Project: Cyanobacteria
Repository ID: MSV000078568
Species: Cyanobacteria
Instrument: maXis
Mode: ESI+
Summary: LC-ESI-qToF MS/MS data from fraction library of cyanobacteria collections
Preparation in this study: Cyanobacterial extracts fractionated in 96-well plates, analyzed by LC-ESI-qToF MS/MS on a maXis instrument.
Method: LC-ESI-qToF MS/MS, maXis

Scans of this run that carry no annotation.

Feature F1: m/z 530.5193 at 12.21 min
VS (over 70%): 226.9536. M (10 to 30%): 362.9272	430.9200	496.3329	158.9705	366.8996	250.1132	330.2542	462.9898	227.9604	228.9557	427.1688	497.3177	528.5499. W (up to 10%): 230.9329.

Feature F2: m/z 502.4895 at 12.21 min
VS (over 70%): 500.5213	226.9523. S (30 to 70%): 320.8671	362.9265	378.8984	158.9636	184.8988	301.1733	364.9616	434.8958	500.3795	228.9530	185.8945	219.9453	227.9641	458.9999. M (10 to 30%): 439.1482	388.8497	300.9776	252.8750	390.8580	141.1297	366.9110	499.5261.

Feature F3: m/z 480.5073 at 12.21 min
VS (over 70%): 256.2660	228.2318. S (30 to 70%): 441.2982. M (10 to 30%): 158.9646	284.2937	238.0615	348.1558	477.4857	152.1470	175.0365	228.0985	102.0934	477.3365	442.3071	186.1893	282.3161	413.1230	125.0926	257.2639	411.4338.

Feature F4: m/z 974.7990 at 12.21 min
VS (over 70%): 226.9519. S (30 to 70%): 430.9135	838.8412. M (10 to 30%): 362.9301	702.8657	566.8932	309.1292	770.8526	494.5728	315.1704	839.8486	109.0330. W (up to 10%): 634.8807	758.9584	906.8165	269.9539	862.9973	645.2080	500.9016	834.3953	872.7716	158.9670	466.5221	451.1579	498.9026	824.8046	872.8716	216.9361	420.1839	495.5799	927.4691	227.9548	294.9414	434.9000	541.0256	686.4561.

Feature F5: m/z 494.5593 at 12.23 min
VS (over 70%): 226.9524. S (30 to 70%): 362.9295. M (10 to 30%): 158.9642	430.9154	242.2837	270.3170	363.7868	227.0261	294.9442	210.1185. W (up to 10%): 357.1550	271.3317	489.8701	270.2705	282.2920	453.8029	344.9094	243.2846	240.2674	491.3211	492.3843	256.2627	357.2039	431.2912	492.3048	488.9015	492.9940	293.9297	465.0910	267.1971	352.0504	460.4839	492.8437	425.1339	468.2469.

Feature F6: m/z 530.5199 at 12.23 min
VS (over 70%): 530.5273. S (30 to 70%): 226.9512. M (10 to 30%): 430.9023	528.5469. W (up to 10%): 158.9658	528.8257	527.5129	369.8248	207.9603	269.9532	362.9248	451.8038	439.4892	496.0479	192.1177	298.9844	305.1729	396.8847	513.5995	116.0847	527.3336.

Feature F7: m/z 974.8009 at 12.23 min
VS (over 70%): 226.9521. S (30 to 70%): 362.9290. M (10 to 30%): 770.8616	430.9160	838.8367	494.5674	702.8771	294.9402	158.9707	498.8999	634.8765	495.5703	441.2977	566.8822. W (up to 10%): 839.8458	363.9273	703.8579	974.8122	467.5423	425.1462	391.1089	278.1540	430.9648	309.1342	906.8358	731.7237	603.2867	703.0027	760.1743	909.6418	598.9534	744.4414	590.7980	770.5922	378.9129	429.8416.

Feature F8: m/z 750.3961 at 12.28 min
VS (over 70%): 709.3788. S (30 to 70%): 710.3850	711.3801. M (10 to 30%): 712.3828. W (up to 10%): 226.9519	685.4356	686.4415	243.9434	158.9600	695.3554	404.6577	746.8460	434.8940	747.8470	362.9305	627.8515	352.8307	602.7138	481.8890.

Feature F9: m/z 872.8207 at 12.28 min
VS (over 70%): 226.9511. M (10 to 30%): 430.9119	566.8885	362.9291	868.5616	352.9092	702.8641	869.7113	498.9055. W (up to 10%): 476.3605	838.7957	488.1923	634.8293	627.6021	293.1790	330.1299	431.9117	563.5579	158.9625	578.4103	337.0074	393.2998	411.0688	801.3289	870.8067	634.9110	496.9251	802.9185	566.9429	634.8689	363.9351	432.9166	500.9173	759.5640	804.8654	851.8215.

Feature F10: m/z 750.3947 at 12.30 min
VS (over 70%): 709.3823. S (30 to 70%): 710.3863	711.3798. M (10 to 30%): 712.3828. W (up to 10%): 146.1191	694.3427	158.9654	301.2222	226.9495	747.8511	695.3423	746.8431	362.9295	340.9620	498.8892	710.8243	254.8755	270.9704	444.8632	418.8133	515.7427	685.4334	687.4224	731.5032	106.9479	430.9192	726.4680	393.3204	748.7434	299.0327	634.8693	711.0498	707.2417	710.5007	747.4690.

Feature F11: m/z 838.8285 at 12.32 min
VS (over 70%): 226.9539	702.8617	566.8898. S (30 to 70%): 634.8709	362.9269	430.9187. M (10 to 30%): 498.8980	770.8488	294.9359	291.1976	158.9673	431.9199	772.8448. W (up to 10%): 838.8337	567.9080	437.1890	228.9680	235.1434	500.9138	381.1751	243.9439	568.9725	175.1230	568.8885	798.3077	597.8056	723.9969	164.9249	283.2627	363.2518	703.8722	566.0186	173.0764	290.1510	546.5986	666.4451.

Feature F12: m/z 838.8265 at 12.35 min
VS (over 70%): 226.9523. S (30 to 70%): 702.8657	566.8903	430.9146. M (10 to 30%): 362.9259	158.9639	634.8715	498.9047. W (up to 10%): 703.8483	567.8946	294.9423	194.0224	770.8531	291.9561	230.9827	702.9720	187.1507	180.1490	446.8826	570.3904	768.7834	360.3239	128.9544	175.1237	771.8326	568.8958	757.5668	502.8691.

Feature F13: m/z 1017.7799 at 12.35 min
VS (over 70%): 1017.7888. M (10 to 30%): 226.9487	362.9191	508.5378	498.8968	949.7986	761.5421	435.9936	975.3193. W (up to 10%): 762.5615	811.4575	263.1511	341.2987	355.2753	854.8428	807.2197	336.9554	749.3010	466.4894	883.7250	938.8934	431.9386	735.4780	710.1420	736.5687	879.4518	336.9152	511.5696	533.5414	812.4766	899.6529	1015.4012	558.8452	1015.7979	158.9588	268.9655.

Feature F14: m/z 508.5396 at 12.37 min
VS (over 70%): 508.5461. M (10 to 30%): 226.9494	284.2966	256.2614	254.2904	441.3061. W (up to 10%): 440.1474	257.2656	355.3771	437.2419	125.0808	150.9432	128.1445	303.2004	374.9165	210.1122	506.5471	156.0747	440.7949	162.9418	505.5374	211.2041	326.3362	59.0691	257.2059	298.3060	439.1375	440.9495	468.1767	363.9390.

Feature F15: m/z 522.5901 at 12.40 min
VS (over 70%): 522.5960. W (up to 10%): 320.8646	270.3161	226.9524	268.2966	519.3233	520.5826	388.8527	519.8541	135.0526	430.9108	451.3322	362.9201	471.5193	281.0447	436.4964	272.3116	318.8643	485.0823	386.1789	491.7948	520.6642	252.9111	389.8643	457.3139	478.4857	228.2231	270.9765	334.0933	305.6828	338.3779	269.2592	288.8120	320.9111	438.9573	255.2811.

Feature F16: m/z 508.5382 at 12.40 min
VS (over 70%): 508.5447. M (10 to 30%): 256.2635	284.2991	226.9491. W (up to 10%): 213.7946	372.1615	397.2239	506.3383	254.2836	464.5095	492.5454	474.8096	267.2771	357.1458	361.2839	502.8689	285.2949	371.1694	441.2922	353.0839	284.3342	505.5079	308.9486	410.4343	506.5449	242.2886	439.1416.

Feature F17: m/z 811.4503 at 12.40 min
VS (over 70%): 146.1184. S (30 to 70%): 811.4584	226.9517. M (10 to 30%): 200.9517	583.2533	430.9079	555.2227	556.2297	584.2540	585.2546	148.1278	265.1695	558.2110	147.1244	807.5247	158.9595	329.0233. W (up to 10%): 273.1794	526.3956	514.8743	298.0270	447.9096	147.0944	535.2596	223.9496	420.8807	608.8844	675.0760	744.4270	795.2251	235.1301	333.0137	369.1956	678.4363	372.1461	385.2760.

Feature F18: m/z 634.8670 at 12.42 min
VS (over 70%): 226.9493	362.9249. S (30 to 70%): 158.9629	430.9141. M (10 to 30%): 498.8871	364.9267	294.9415	379.1804	432.9128	431.9132	566.8828	569.3694. W (up to 10%): 565.0662	159.9666	632.4678	401.9364	510.5614	442.1341	70.9659	464.5028	632.4286	124.0824	162.9406	345.1314	563.3643	499.8936	160.9700	228.9531	302.9210	609.0728	360.9114	227.9517	492.8653	494.5414	573.1522	631.5479.

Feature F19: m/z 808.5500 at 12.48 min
VS (over 70%): 146.1165. S (30 to 70%): 226.9518	583.2510	147.1220	584.2501	430.9120. M (10 to 30%): 608.9024	522.6096	379.2674	362.9208	431.9073	107.9624	301.2114	808.5380	227.9508	200.9486	605.8771	609.9207	556.2253	604.8586	536.6046	391.1777	423.2296	557.2175	344.2240	378.1984	488.8724	634.9025	604.9467	805.8678	556.8524	666.8115	158.9651	329.0265	435.1125	439.1447.

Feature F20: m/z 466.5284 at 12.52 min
VS (over 70%): 466.5272. M (10 to 30%): 226.9485. W (up to 10%): 158.9633	284.8080	243.9370	218.0652	299.0108	362.9153	463.7585	264.9237	265.9711	345.7659	368.8973	463.2572	226.2466	463.3771	464.1872	464.8092	207.9554	464.3931	242.2985	463.2977	357.1420	316.8844	451.0442	294.9327	363.9217	430.9131.
